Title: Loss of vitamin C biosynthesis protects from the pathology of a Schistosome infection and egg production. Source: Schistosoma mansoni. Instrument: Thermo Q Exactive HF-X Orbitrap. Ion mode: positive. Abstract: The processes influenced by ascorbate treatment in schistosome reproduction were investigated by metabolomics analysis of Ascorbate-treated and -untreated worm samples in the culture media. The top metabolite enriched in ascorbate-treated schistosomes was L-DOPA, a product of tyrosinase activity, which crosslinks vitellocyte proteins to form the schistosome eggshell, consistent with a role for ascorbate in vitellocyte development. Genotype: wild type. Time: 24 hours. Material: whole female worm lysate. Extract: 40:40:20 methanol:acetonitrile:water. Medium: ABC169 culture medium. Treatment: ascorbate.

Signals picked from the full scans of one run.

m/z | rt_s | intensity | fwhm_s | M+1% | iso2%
819.645 | 628 | 7.6e4 | 10 | - | -
82.065 | 628 | 4.9e4 | 6 | - | -
347.334 | 628 | 4.5e4 | 14 | - | -
143.039 | 628 | 4.3e4 | 8 | - | -
263.087 | 629 | 6.3e5 | 13 | 10 | -
294.835 | 629 | 1.8e5 | 16 | - | -
220.915 | 629 | 6.9e4 | 11 | - | -
212.101 | 630 | 3.8e5 | 14 | - | -
265.131 | 630 | 1.3e5 | 50 | - | -
244.190 | 630 | 6.7e4 | 15 | - | -
910.494 | 630 | 6.2e4 | 10 | - | -
388.252 | 630 | 6.1e4 | 11 | - | -
213.094 | 630 | 5.2e4 | 18 | - | -
88.039 | 630 | 3.7e4 | 10 | - | -
262.887 | 631 | 4.2e5 | 17 | - | -
160.060 | 631 | 2.1e5 | 17 | - | -
431.084 | 631 | 7.9e4 | 155 | - | -
285.068 | 631 | 7.9e4 | 11 | - | -
111.044 | 631 | 7.1e4 | 44 | - | -
194.081 | 631 | 6.5e4 | 46 | - | -
272.017 | 631 | 6.5e4 | 10 | - | -
132.076 | 631 | 5.9e4 | 7 | - | -
212.106 | 631 | 5.7e4 | 14 | - | -
278.861 | 632 | 4.8e5 | 17 | - | -
606.082 | 632 | 3.0e5 | 12 | 20 | -
294.100 | 632 | 2.9e5 | 18 | - | -
245.076 | 632 | 1.6e5 | 9 | - | -
382.836 | 632 | 1.2e5 | 16 | - | -
909.945 | 632 | 1.1e5 | 12 | - | -
628.064 | 632 | 1.1e5 | 7 | - | -
150.112 | 632 | 9.8e4 | 24 | - | -
202.107 | 632 | 8.5e4 | 31 | - | -
590.424 | 632 | 8.2e4 | 47 | - | -
215.094 | 632 | 6.9e4 | 22 | - | -
910.275 | 632 | 6.9e4 | 23 | - | -
212.077 | 632 | 6.5e4 | 8 | - | -
190.107 | 632 | 6.4e4 | 9 | - | -
782.567 | 632 | 5.3e4 | 7 | - | -
75.100 | 632 | 5.3e4 | 26 | - | -
94.045 | 632 | 4.2e4 | 9 | - | -
